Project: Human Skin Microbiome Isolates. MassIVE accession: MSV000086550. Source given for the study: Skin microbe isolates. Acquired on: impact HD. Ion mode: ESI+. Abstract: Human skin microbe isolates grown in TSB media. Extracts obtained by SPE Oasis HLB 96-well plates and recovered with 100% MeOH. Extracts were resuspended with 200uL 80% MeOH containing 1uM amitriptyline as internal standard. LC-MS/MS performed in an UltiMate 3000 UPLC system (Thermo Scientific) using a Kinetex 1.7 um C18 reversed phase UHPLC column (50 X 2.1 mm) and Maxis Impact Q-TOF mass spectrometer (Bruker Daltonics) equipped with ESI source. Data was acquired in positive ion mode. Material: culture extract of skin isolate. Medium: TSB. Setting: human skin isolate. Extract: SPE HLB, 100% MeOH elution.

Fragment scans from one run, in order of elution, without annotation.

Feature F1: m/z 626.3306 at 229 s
<x>624.0338 623.0317 541.0072 399.1770 398.1746 327.1990 326.1961 302.1201 301.1169 274.1231 273.1203 229.1368 212.1280 211.1244 206.0360 188.0236 184.1303 183.1271 178.0383 116.0400 70.0267</x>
<int>4.8 22.8 2.6 3.6 13.5 2.5 11.6 11.2 52.1 17.3 100.0 8.6 5.4 38.8 15.6 5.8 5.7 56.5 3.9 11.0 6.8</int>

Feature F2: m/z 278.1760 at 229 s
<x>278.1757 234.1180 233.1143 219.0927 218.0898 217.0825 206.0845 205.0806 204.0727 203.0650 193.0791 192.0695 191.0638 179.0620 178.0548 155.0599 141.0423 129.0407 117.0395 115.0233 105.0376 91.0197</x>
<int>35.2 12.1 77.6 11.8 69.1 10.1 7.8 52.1 33.8 27.5 17.2 25.0 100.0 35.4 29.6 35.7 8.4 23.4 62.5 13.6 51.2 45.9</int>

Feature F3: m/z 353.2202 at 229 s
<x>353.2198 351.2029 351.1714 310.1067 257.0359 238.0794 238.0457 230.0493 229.0427 228.0614 224.0873 213.0455 211.0327 210.0466 195.0322 186.0312 185.0502 183.0320 160.0872 125.0407 120.0512 110.0403</x>
<int>100.0 34.4 7.2 11.3 11.3 12.3 7.3 8.0 30.5 8.0 13.4 8.6 15.6 8.9 7.8 7.9 12.8 9.7 12.5 8.9 12.5 8.2</int>

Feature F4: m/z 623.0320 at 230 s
<x>623.0319 558.0157 540.0040 477.9854 475.9888 455.9819 415.9664 413.9710 398.1743 393.9628 351.9502 331.9427 326.1959 302.1193 301.1168 274.1231 273.1199 229.1365 211.1243 206.0360 183.1270 116.0401</x>
<int>63.7 22.6 68.2 24.8 12.6 12.4 8.5 8.8 13.9 16.0 6.1 7.1 18.2 7.2 55.8 11.7 100.0 17.4 37.6 11.9 51.6 12.1</int>

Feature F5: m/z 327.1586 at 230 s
<x>319.2005 302.1201 301.1182 291.2039 257.1233 234.1073 209.0529 199.0660 192.0447 181.0574 178.1112 174.0313 155.1374 154.1333 146.0340 130.0361 120.0138 116.0402 110.0403 94.0304 86.0614 70.0261</x>
<int>14.4 8.6 33.4 24.0 9.3 26.2 8.4 18.6 20.8 8.2 19.4 16.2 9.0 100.0 37.8 14.1 25.6 59.3 21.3 8.3 7.9 8.5</int>

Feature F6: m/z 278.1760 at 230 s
<x>278.1757 234.1174 233.1147 219.0933 218.0903 217.0812 206.0841 205.0806 204.0728 203.0648 193.0781 192.0698 191.0637 179.0624 178.0548 155.0600 141.0419 129.0407 117.0395 115.0234 105.0375 91.0198</x>
<int>32.3 11.5 63.8 12.4 67.2 14.5 7.4 53.5 34.8 31.5 15.5 24.7 100.0 35.2 28.0 38.2 7.8 27.4 66.0 16.4 60.3 53.3</int>

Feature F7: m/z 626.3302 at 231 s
<x>624.0343 623.0316 622.0272 559.0159 541.0054 478.9887 398.1733 327.1990 326.1957 302.1200 301.1165 274.1230 273.1203 230.0954 229.1364 212.1277 211.1244 206.0360 184.1293 183.1270 116.0402 70.0269</x>
<int>22.0 100.0 5.5 3.4 12.3 3.7 8.1 3.1 9.3 7.4 30.8 12.2 55.3 4.9 21.0 3.4 24.4 7.5 5.0 39.2 8.8 6.9</int>

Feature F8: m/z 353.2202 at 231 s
<x>353.2206 351.2031 247.1038 236.0899 235.0897 229.0425 228.0586 211.0435 210.0480 207.0948 180.0986 179.0945 149.0800 139.0587 137.0766 130.0357 123.0249 120.0506 116.0392 110.0415 72.0415 70.0270</x>
<int>41.5 30.1 14.4 8.2 50.8 8.2 8.6 3.8 3.8 5.9 10.1 100.0 3.9 4.1 6.8 5.5 6.5 10.8 3.8 6.2 3.9 6.7</int>

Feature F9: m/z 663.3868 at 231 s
<x>549.3224 548.3188 450.2533 449.2508 353.1953 352.1924 326.1963 325.1990 324.1957 312.1795 229.1364 225.1203 211.1043 198.1104 197.1072 183.1275 170.1135 169.1097 169.0540 155.0348 116.0395 70.0268</x>
<int>4.6 10.9 4.8 13.3 26.5 100.0 4.9 12.7 47.8 16.8 10.8 22.7 15.1 5.2 39.1 5.8 5.1 35.4 7.1 7.5 14.0 5.4</int>

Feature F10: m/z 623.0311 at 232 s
<x>623.0323 558.0145 541.0061 540.0037 477.9851 475.9892 457.9777 455.9828 415.9650 413.9707 393.9624 353.9476 351.9500 331.9440 326.1976 289.9287 287.9334 273.1196 269.9210 229.1364 183.1273 116.0400</x>
<int>93.1 33.3 9.8 100.0 38.6 24.3 7.9 21.1 14.6 15.8 25.6 5.4 10.4 12.3 5.9 8.9 4.9 5.0 5.2 9.7 5.2 5.0</int>

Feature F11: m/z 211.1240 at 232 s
<x>211.1240 194.0963 183.1261 169.0525 167.0347 155.1286 155.0529 154.0485 153.0431 140.1143 139.0993 138.1005 127.0589 122.9931 114.0592 111.9974 99.0311 98.0269 92.9851 91.0201 86.0603 70.0266</x>
<int>76.2 8.8 21.9 7.0 6.5 8.9 9.4 100.0 10.7 8.3 6.3 72.2 11.5 11.6 13.7 10.9 5.8 48.0 9.7 8.1 11.0 49.8</int>

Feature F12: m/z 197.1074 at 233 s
<x>197.1075 180.0784 170.1146 169.1104 154.0474 153.1129 153.0393 152.0846 141.1121 137.0432 135.0642 126.0488 126.0139 125.0879 124.0824 123.0633 116.9552 105.0022 100.0439 98.0263 72.0437 70.0259</x>
<int>36.2 7.2 5.4 25.4 100.0 5.3 15.0 5.1 16.3 7.6 6.9 5.2 5.8 4.6 33.4 5.1 5.8 5.4 8.2 42.6 6.2 23.1</int>

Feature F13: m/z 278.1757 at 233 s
<x>278.1770 234.1212 233.1143 218.0889 213.0438 205.0809 204.0734 203.0643 192.0677 191.0642 185.0485 179.0622 178.0540 167.0339 155.0599 129.0430 117.0383 115.0217 105.0364 92.0227 91.0195 84.0451</x>
<int>20.8 9.7 65.9 52.4 10.2 39.0 42.8 17.1 23.8 100.0 32.2 36.3 25.2 20.8 45.6 11.7 54.2 9.2 50.6 10.0 50.7 9.6</int>

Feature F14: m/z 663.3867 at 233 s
<x>353.1963 352.1923 326.1957 325.1998 324.1957 312.1826 308.1289 280.1264 245.1006 244.1120 230.0952 229.1367 225.1215 213.1045 211.1038 197.1069 183.1265 169.1082 169.0527 116.0395 86.0611 70.0273</x>
<int>34.0 100.0 31.5 21.6 54.1 17.1 17.2 16.1 24.1 34.3 16.3 83.8 21.4 16.7 18.6 52.0 24.2 59.3 15.9 64.7 18.1 18.8</int>

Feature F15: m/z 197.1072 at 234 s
<x>197.1063 169.1091 155.0496 155.0042 154.0478 153.0424 152.0778 141.1106 140.0225 133.0443 126.0502 124.0823 121.0437 117.0400 112.9597 111.9918 109.0434 100.0426 98.0271 80.0135 72.0418 70.0266</x>
<int>37.1 25.0 7.2 5.5 100.0 24.0 6.8 10.4 4.2 4.5 7.3 55.8 4.9 3.9 4.2 6.2 5.1 8.7 54.7 4.1 9.6 40.3</int>

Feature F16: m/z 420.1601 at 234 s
<x>420.1620 375.1570 374.1521 303.0963 275.0992 264.0976 262.0650 261.0617 257.0878 232.1085 231.1061 229.0914 213.0449 207.0307 185.0482 176.0414 175.0384 164.0215 148.9865 146.0086 136.0225 130.9734</x>
<int>12.4 11.7 46.8 13.7 18.5 47.1 9.5 37.0 17.8 22.8 100.0 11.3 12.7 10.8 14.7 8.9 36.1 28.2 18.9 18.7 12.9 18.1</int>

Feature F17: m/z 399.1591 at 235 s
<x>294.1100 267.1169 266.1137 249.1045 248.1019 214.0499 213.0468 195.0343 186.0521 185.0490 168.0392 167.0364</x>
<int>2.3 20.5 100.0 3.0 15.7 3.3 22.2 8.0 4.9 35.3 2.1 15.7</int>

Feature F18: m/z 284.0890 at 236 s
<x>239.0837 238.0803 214.0504 213.0462 195.0338 186.0522 185.0490 168.0396 167.0363 140.0225</x>
<int>2.8 19.5 2.3 18.6 8.4 11.0 100.0 10.3 90.7 8.7</int>

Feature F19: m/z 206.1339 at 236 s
<x>106.0414 105.0375 105.0129 103.0219 79.0173</x>
<int>6.0 100.0 2.2 15.4 10.9</int>

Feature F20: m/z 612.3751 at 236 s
<x>498.3075 497.3074 399.2397 398.2347 313.1818 312.1807 302.1812 301.1785 274.1847 273.1817 244.1118 229.1360 215.1192 198.1123 197.1072 174.1038 170.1132 169.1096 161.0910 160.0871 116.0399 70.0265</x>
<int>3.4 5.7 2.7 9.3 4.5 13.8 14.2 61.8 19.9 100.0 2.8 5.7 7.5 6.2 49.0 23.3 5.7 50.9 7.3 46.3 15.9 6.0</int>

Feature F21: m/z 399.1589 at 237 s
<x>294.1091 267.1167 266.1135 249.1038 248.1019 214.0500 213.0465 195.0339 186.0522 185.0488 168.0399 167.0365</x>
<int>2.7 20.8 100.0 3.3 15.4 3.3 18.5 6.9 3.6 32.3 2.1 15.0</int>

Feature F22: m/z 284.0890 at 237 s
<x>239.0821 238.0798 214.0486 213.0460 195.0334 186.0526 185.0485 168.0396 167.0363 140.0216 120.0499</x>
<int>2.5 24.9 3.0 21.3 7.3 10.7 100.0 10.7 94.9 7.3 4.8</int>

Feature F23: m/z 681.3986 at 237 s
<x>664.3879 663.3885 548.3215 370.2039 352.1936 343.2105 342.2073 336.2189 324.1945 324.0871 312.1789 308.1259 280.1302 243.1311 239.1576 229.1352 229.1168 211.1612 197.1075 169.1097 116.0399 70.0263</x>
<int>13.8 23.2 16.4 25.7 18.1 14.7 45.8 13.8 40.8 24.5 50.7 30.9 35.7 33.8 37.2 28.5 31.3 38.3 100.0 73.9 32.3 14.6</int>

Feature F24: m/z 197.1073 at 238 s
<x>197.1064 185.0523 180.0783 169.1085 156.0590 155.0492 154.0475 153.0371 141.1099 137.0436 134.9656 128.0314 125.0860 124.9902 124.0821 121.0469 112.0807 100.0432 98.9427 98.0257 72.0421 70.0268</x>
<int>40.8 4.0 6.0 30.4 4.7 7.5 100.0 14.1 16.0 4.9 4.1 8.0 7.1 4.0 58.4 10.0 4.2 13.0 7.9 43.9 13.3 41.6</int>

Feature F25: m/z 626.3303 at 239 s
<x>624.0326 623.0317 541.0077 511.2640 399.1772 398.1740 327.1995 326.1961 302.1200 301.1169 274.1233 273.1203 229.1364 212.1279 211.1244 207.0390 206.0362 188.0238 184.1302 183.1269 116.0400 70.0266</x>
<int>7.4 35.2 4.5 2.2 4.5 16.8 2.8 14.1 12.3 58.0 17.2 100.0 10.4 8.3 53.6 2.7 24.6 19.4 10.6 76.6 15.0 10.7</int>

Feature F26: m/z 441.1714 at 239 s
<x>297.0943 296.0895 294.1097 281.1324 280.1298 268.1196 267.1169 266.1136 249.1049 248.1016 214.0485 213.0462 212.0623 195.0346 186.0517 185.0487 167.0366</x>
<int>4.5 17.6 4.5 3.0 16.5 2.2 23.8 100.0 2.2 10.1 4.2 23.4 4.7 8.0 3.3 26.0 11.4</int>

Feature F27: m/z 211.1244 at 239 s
<x>211.1239 194.0952 194.0571 193.0545 192.0472 185.0480 183.1269 170.0549 169.0521 168.0435 167.0372 166.0409 154.0467 153.0401 142.0385 140.0227 138.0997 115.0229 114.0615 98.0274 70.0268</x>
<int>9.1 2.1 9.2 90.8 7.4 9.1 3.5 10.9 100.0 6.6 20.2 3.9 9.3 2.2 4.5 5.2 7.4 6.3 2.2 8.0 6.9</int>

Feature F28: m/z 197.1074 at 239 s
<x>197.1073 180.0797 169.1104 155.0457 155.0035 154.0476 153.0390 152.0809 141.1102 130.9731 128.0315 127.0575 124.9891 124.0831 121.0472 111.9948 108.0362 100.0414 98.9408 98.0267 72.0433 70.0262</x>
<int>71.1 7.1 55.4 7.6 6.1 100.0 18.4 10.8 18.0 8.7 8.6 5.9 9.6 60.1 8.7 5.7 37.9 8.3 5.5 60.4 24.4 27.4</int>

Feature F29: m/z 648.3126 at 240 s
<x>648.3113 552.2600 551.2571 534.3259 505.2423 438.1694 437.1784 419.2575 348.1800 339.1795 324.0857 296.0894 244.1131 229.1357 226.0914 223.1253 217.0981 211.1247 198.0917 197.1071 169.1093 116.0400</x>
<int>100.0 7.7 24.3 4.8 12.6 9.7 4.4 4.6 7.2 6.9 23.1 10.6 8.0 9.1 6.3 9.0 7.3 4.4 4.9 6.2 6.5 7.8</int>

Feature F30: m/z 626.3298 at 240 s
<x>624.0328 623.0313 622.0289 541.0067 399.1764 398.1745 327.2008 326.1951 302.1183 301.1166 274.1233 273.1199 229.1366 212.1278 211.1242 207.0380 206.0361 188.0233 184.1300 183.1268 116.0397 70.0268</x>
<int>16.1 66.0 3.5 8.4 5.1 17.5 3.1 14.8 11.8 56.2 19.3 100.0 9.9 7.9 55.9 3.1 26.9 21.0 10.1 79.6 16.8 10.8</int>

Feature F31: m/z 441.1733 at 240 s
<x>309.1298 308.1269 296.0903 282.1370 282.0739 281.1331 280.1302 267.1172 266.1138 262.1188 248.1020 224.0635 214.0496 213.0462 212.0616 195.0339 186.0516 185.0486 167.0367</x>
<int>2.0 5.6 7.5 3.0 3.0 20.9 100.0 7.1 36.9 3.6 3.6 2.6 3.5 28.4 5.3 9.7 3.4 34.0 14.3</int>

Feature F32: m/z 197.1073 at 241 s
<x>197.1068 195.0903 169.1102 156.0540 155.0498 154.0476 153.0412 148.9868 141.1113 137.0443 127.0580 125.0429 124.9879 124.0824 111.9957 108.0361 107.0280 100.0431 98.0253 80.0141 72.0426 70.0272</x>
<int>40.2 5.1 24.5 6.3 14.2 100.0 10.2 6.5 13.7 8.6 6.7 4.4 4.8 37.1 10.4 34.4 6.2 4.4 27.5 5.9 10.2 39.3</int>

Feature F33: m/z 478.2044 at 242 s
<x>478.2036 476.2853 363.1350 336.1438 335.1399 279.0733 269.0614 268.0578 267.0726 259.1030 250.0444 240.0631 232.1096 231.1062 212.1089 186.0801 146.0081 116.0398 106.0049 105.0012 77.0011 70.0266</x>
<int>44.0 4.6 2.9 19.5 69.3 2.8 4.3 20.8 16.6 7.0 5.0 2.9 6.4 38.4 14.0 2.8 6.3 15.2 9.8 100.0 3.3 5.8</int>

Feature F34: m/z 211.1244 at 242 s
<x>211.1248 194.0565 193.0546 192.0450 185.0502 183.1266 183.0327 170.0556 169.0520 168.0437 167.0367 166.0420 155.1282 154.0477 140.0224 138.0999 127.0563 115.0223 114.0609 98.0265 86.0600 70.0267</x>
<int>21.0 7.5 88.6 5.8 8.9 8.4 2.9 8.5 100.0 4.0 18.3 5.4 3.9 15.7 8.3 15.5 3.4 6.8 8.6 16.8 5.0 15.3</int>

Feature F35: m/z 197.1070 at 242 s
<x>197.1074 195.0924 180.0770 169.1099 155.0546 154.0473 153.0400 148.9857 143.0445 141.1112 137.0424 127.0567 124.0831 111.9959 108.0365 107.0277 100.0440 99.0305 98.0259 91.0191 72.0432 70.0263</x>
<int>47.9 4.7 5.3 29.2 8.5 100.0 14.2 5.1 5.0 9.4 5.1 5.2 46.7 4.8 22.5 8.1 7.5 7.5 27.1 6.7 7.5 40.9</int>

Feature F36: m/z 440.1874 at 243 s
<x>324.1226 309.1310 308.1259 306.1124 282.1357 282.0742 281.1328 280.1303 266.1151 262.1163 224.0633 214.0490 213.0465 195.0906 195.0341 186.0517 185.0491 167.0365</x>
<int>4.8 3.8 7.5 3.5 3.3 3.1 27.6 100.0 3.0 5.1 4.0 4.1 19.5 2.7 8.3 2.9 29.3 12.9</int>

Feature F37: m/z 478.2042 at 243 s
<x>478.2034 476.2828 363.1356 336.1418 335.1393 269.0596 268.0574 267.0727 259.1026 250.0454 239.0748 232.1091 231.1058 213.1138 212.1088 186.0810 146.0088 116.0401 106.0047 105.0010 77.0015 70.0266</x>
<int>33.6 4.5 2.6 18.9 64.9 3.7 22.0 15.2 5.2 5.1 3.8 4.9 32.8 3.4 14.4 4.0 3.9 12.5 9.1 100.0 3.2 5.7</int>

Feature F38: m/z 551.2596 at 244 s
<x>549.3708 309.1300 308.1267 293.0968 292.0944 281.1332 280.1301 265.1006 264.0977 244.1124 213.0464 195.0331 185.0485 167.0367 147.0497</x>
<int>2.9 7.8 30.5 4.0 22.3 24.0 100.0 7.9 52.3 11.8 9.9 3.6 7.6 3.8 5.1</int>

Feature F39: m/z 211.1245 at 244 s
<x>211.1234 193.0559 183.1269 169.0523 168.0409 167.0367 155.1274 155.0542 154.0469 153.0406 139.0291 138.1012 137.0424 135.0625 114.0604 111.9962 104.9797 98.0268 93.0362 86.0611 72.0067 70.0267</x>
<int>88.6 78.0 52.4 100.0 9.6 16.9 17.6 8.4 64.1 13.5 9.8 61.7 9.5 15.2 30.4 8.3 6.4 83.2 11.0 36.3 12.7 53.1</int>

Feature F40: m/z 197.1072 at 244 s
<x>197.1066 195.0897 181.0551 169.1089 155.0500 154.0473 153.0410 152.0797 141.1106 130.9718 126.0502 124.9884 124.0826 112.0824 111.9961 109.0451 108.0363 100.0433 98.0270 72.0435 70.0272</x>
<int>46.0 6.3 4.1 21.6 12.0 100.0 13.0 7.0 19.2 5.6 5.7 3.9 45.6 3.9 6.6 5.2 6.0 15.7 40.1 13.8 38.9</int>

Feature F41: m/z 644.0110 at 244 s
<x>644.0085 641.3067 505.2220 459.2177 344.1699 342.1742 315.1674 288.1745 287.1731 245.1069 244.1134 229.1357 229.1017 227.0847 220.0901 213.1048 211.1242 199.0873 183.1265 120.0513 116.0402 70.0266</x>
<int>16.5 17.4 25.0 15.0 23.4 16.7 20.3 52.0 100.0 18.1 18.2 36.7 20.9 21.0 25.1 17.8 30.8 15.2 58.8 15.3 55.7 26.7</int>

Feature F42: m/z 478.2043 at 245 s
<x>478.2034 476.2844 363.1380 351.1159 336.1421 335.1393 279.0703 268.0575 267.0729 259.1042 250.0452 239.0749 232.1094 231.1066 212.1082 186.0789 146.0072 116.0401 114.0247 106.0045 105.0011 70.0268</x>
<int>30.9 6.4 3.0 4.1 14.9 58.0 3.1 18.2 13.8 6.0 5.2 2.8 4.4 29.0 12.5 3.7 4.7 12.0 2.8 10.4 100.0 6.9</int>

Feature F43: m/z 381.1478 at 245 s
<x>381.1469 304.1078 280.1295 267.0719 237.0950 232.1112 231.1061 209.0972 191.0854 186.0815 163.0373 146.0076 116.0417 106.0048 105.0011 77.0016</x>
<int>22.9 6.3 5.6 3.7 6.3 2.6 18.3 18.4 3.9 4.5 4.2 15.6 2.1 9.9 100.0 3.6</int>

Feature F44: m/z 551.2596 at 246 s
<x>549.3729 549.3195 326.1971 309.1291 308.1264 293.0981 292.0938 281.1339 280.1306 265.1014 264.0980 244.1126 229.1366 213.0458 195.0333 185.0480 167.0365 147.0499 116.0391</x>
<int>7.6 3.4 2.1 7.8 30.3 2.2 15.1 24.9 100.0 3.5 30.4 12.9 2.4 10.6 2.6 7.5 2.4 5.1 2.3</int>

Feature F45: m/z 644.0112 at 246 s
<x>644.0103 641.2950 531.2702 528.2113 505.2289 495.2557 344.1722 342.1714 295.1488 288.1750 287.1718 280.1315 255.0983 244.1094 229.1352 227.0967 211.1249 183.1268 129.0720 120.0490 116.0397 70.0269</x>
<int>42.6 45.2 79.5 36.9 49.9 54.6 29.3 37.5 28.4 40.5 72.2 35.0 51.4 27.3 100.0 32.5 42.0 61.5 32.3 38.2 77.4 54.9</int>

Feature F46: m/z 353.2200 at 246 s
<x>353.2195 351.2037 335.2060 310.1062 298.2217 292.0930 270.1692 259.1542 254.1009 235.1502 229.0454 211.0291 209.1046 208.0910 207.0893 203.0856 175.0953 158.0668 157.0774 130.9738 116.0411 112.0559</x>
<int>100.0 30.2 11.7 10.2 6.6 10.0 6.2 8.9 8.7 5.5 5.5 16.7 5.2 15.9 7.4 6.6 15.7 18.4 5.8 8.2 6.6 7.9</int>

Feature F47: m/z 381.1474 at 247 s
<x>381.1454 304.1038 280.1297 267.0718 252.0581 238.0808 237.0954 232.1093 231.1066 224.0635 213.0462 209.0978 195.0354 186.0807 185.0495 167.0367 163.0374 153.0287 146.0073 106.0055 105.0011 77.0009</x>
<int>14.0 2.6 5.6 2.5 2.7 6.0 3.7 2.2 13.2 11.1 7.4 7.8 2.9 5.2 7.1 4.6 2.8 2.7 8.6 7.9 100.0 2.8</int>

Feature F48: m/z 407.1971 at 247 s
<x>407.1965 405.2514 405.1881 353.1371 352.1333 351.1310 350.1282 322.1247 308.1039 290.0961 211.1242 198.1093 197.1085 188.0162 136.0520 130.9734 120.0506 116.0384 110.0378 96.9923 86.0607 70.0269</x>
<int>100.0 4.2 1.5 1.3 3.5 14.9 1.8 1.3 2.0 1.0 1.0 1.0 1.2 1.4 1.0 1.9 1.3 2.1 1.0 1.0 1.3 2.4</int>

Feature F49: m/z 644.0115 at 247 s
<x>644.0071 642.3413 642.2946 641.3090 532.2765 531.2784 417.2056 348.1789 326.1957 320.1441 292.1499 287.1711 267.1166 255.0968 230.1375 229.1376 217.1143 211.1233 183.1245 120.0513 116.0402 70.0268</x>
<int>27.8 14.9 17.9 22.3 23.7 60.9 27.4 14.6 16.7 14.5 17.2 14.7 20.4 18.6 21.6 100.0 15.5 15.9 29.2 19.6 43.2 24.5</int>

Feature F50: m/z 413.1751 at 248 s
<x>308.1252 298.1044 282.1392 281.1323 280.1303 270.1075 262.1170 254.0768 252.0594 242.1153 224.0624 214.0486 213.0450 212.0620 195.0340 186.0511 185.0488 174.0429 167.0357 153.0771 116.0400 110.0402</x>
<int>2.9 9.6 3.2 20.7 100.0 3.8 5.0 13.8 2.8 7.5 3.7 4.4 24.0 11.9 12.0 8.5 32.2 3.3 17.0 2.7 3.5 3.0</int>

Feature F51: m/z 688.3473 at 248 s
<x>461.1957 460.1923 364.1373 363.1358 337.1453 336.1420 335.1391 327.1987 326.1964 268.0562 240.0592 229.1359 212.1273 211.1239 184.1310 183.1268 116.0404 70.0270</x>
<int>3.1 8.3 11.2 44.4 3.5 26.6 100.0 3.2 17.9 9.6 5.1 10.7 5.1 39.8 4.7 42.9 10.1 4.9</int>

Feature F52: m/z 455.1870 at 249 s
<x>325.0889 324.0854 308.1276 297.0935 296.0900 292.0954 282.1397 281.1334 280.1303 278.0772 265.0974 264.0983 262.1181 214.0488 213.0468 212.0619 195.0340 186.0522 185.0489 167.0364 140.0213 116.0394</x>
<int>2.4 10.4 4.8 15.5 74.2 3.4 2.7 27.9 100.0 2.6 2.6 12.8 5.4 7.8 46.5 21.2 9.1 8.2 44.1 14.8 2.5 2.2</int>

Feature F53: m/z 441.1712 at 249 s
<x>308.1276 281.1324 280.1301 263.1222 262.1178 229.1328 214.0490 213.0465 212.0626 195.0342 186.0501 185.0495 184.0502 183.1265 167.0360 120.0503 116.0394 110.0390 70.0262</x>
<int>5.4 20.6 100.0 2.5 7.6 2.5 3.8 22.3 14.7 5.4 3.8 25.8 2.5 2.2 8.9 3.0 4.1 2.2 3.3</int>

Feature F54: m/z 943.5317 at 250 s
<x>599.3924 442.3702 441.3666 424.3578 423.3552 405.3428 315.2545 247.1898 233.1731 221.1708 219.1559 217.1766 205.1390 203.1586 201.1433 189.1426 177.1407 163.0362 159.0041 147.0392 140.9907 129.0255</x>
<int>15.8 29.3 89.7 32.2 100.0 12.6 7.4 10.9 8.3 11.6 10.2 13.8 7.0 24.4 7.2 8.9 8.3 9.8 9.7 15.0 24.2 12.5</int>

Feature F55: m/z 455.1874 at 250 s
<x>324.0870 309.1298 308.1271 297.0919 296.0891 281.1321 280.1302 264.0980 262.1176 214.0504 213.0466 212.0629 195.0339 186.0506 185.0489 167.0364</x>
<int>6.7 2.7 4.8 10.3 45.4 22.5 100.0 2.1 5.7 5.1 31.0 17.3 8.5 5.1 33.1 13.3</int>

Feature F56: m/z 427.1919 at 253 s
<x>308.1274 282.1363 281.1337 280.1302 269.0935 268.0931 262.1198 252.0616 250.0797 224.0650 214.0485 213.0469 212.0628 195.0341 186.0510 185.0492 167.0365</x>
<int>4.7 2.5 24.3 100.0 2.0 8.0 6.0 5.4 2.3 2.7 3.7 26.9 8.5 8.6 4.9 36.2 15.0</int>

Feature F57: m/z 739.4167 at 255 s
<x>645.0091 644.0117 439.2835 399.1797 398.1740 391.2037 302.1193 301.1171 292.0950 274.1235 273.1191 264.0998 230.1398 229.1368 211.1248 206.0373 183.1268 136.0486 129.0740 116.0403 86.0608 70.0266</x>
<int>3.1 15.2 8.0 3.9 15.7 6.5 5.2 29.7 2.9 6.6 30.0 3.8 14.8 100.0 12.7 2.3 18.0 2.2 2.3 3.1 2.5 5.4</int>

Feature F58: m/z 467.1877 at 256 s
<x>326.1263 325.1263 324.1226 310.1043 307.1131 306.1116 292.0944 279.1195 278.1134 236.0647 213.0466 211.0305 195.0340 185.0482 167.0366 148.9854 130.9723 116.0415</x>
<int>2.8 21.7 100.0 6.4 9.1 38.5 3.0 2.7 9.8 10.2 6.4 4.0 3.7 7.5 2.4 3.0 3.0 2.1</int>

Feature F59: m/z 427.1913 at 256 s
<x>374.1259 308.1259 288.0936 281.1334 280.1301 266.1173 214.0542 213.0471 212.0634 195.0343 185.0477 175.0857 171.0407 167.0367 148.9833 147.0475 130.9722 130.0356 120.0496 116.0419 86.0597 70.0244</x>
<int>4.4 9.7 5.1 22.3 100.0 4.6 4.4 18.4 7.8 4.6 27.7 5.6 6.3 15.9 7.2 4.2 10.9 5.1 5.1 5.4 6.7 5.3</int>

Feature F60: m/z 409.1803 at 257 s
<x>294.1096 267.1171 266.1135 248.1016 214.0504 213.0466 195.0339 186.0516 185.0486 167.0358</x>
<int>2.1 20.4 100.0 10.8 2.6 13.4 4.6 2.3 18.5 9.3</int>

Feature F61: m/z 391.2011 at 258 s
<x>391.2015 389.2110 301.1516 265.0818 258.0058 251.1267 205.0168 204.9801 166.1000 148.9851 130.9733 120.0503 110.0404 86.0608 81.0329</x>
<int>100.0 15.3 1.7 1.7 1.8 1.5 1.5 1.6 1.6 3.0 6.0 2.8 4.4 3.4 1.5</int>

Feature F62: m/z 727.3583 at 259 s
<x>622.0298 500.2069 499.2051 473.2736 403.1512 402.1482 376.1613 375.1549 374.1525 327.1995 326.1969 307.0712 279.0732 229.1368 212.1266 211.1246 184.1295 183.1263 150.9810 130.9727 116.0396 70.0277</x>
<int>4.2 3.9 6.3 2.7 12.5 47.7 2.9 31.8 100.0 7.2 24.4 11.8 2.6 7.0 5.9 45.8 6.8 47.2 3.5 3.4 8.1 2.9</int>

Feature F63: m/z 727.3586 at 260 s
<x>622.0276 500.2149 499.2046 403.1509 402.1484 376.1615 375.1568 374.1529 327.2018 326.1953 307.0693 289.0582 261.0636 229.1373 212.1287 211.1242 184.1300 183.1273 130.9737 116.0393 70.0272</x>
<int>4.4 2.3 6.8 9.1 42.0 3.4 22.1 100.0 4.2 20.4 9.3 2.3 3.3 7.0 5.5 34.0 4.0 33.2 3.5 8.4 3.5</int>
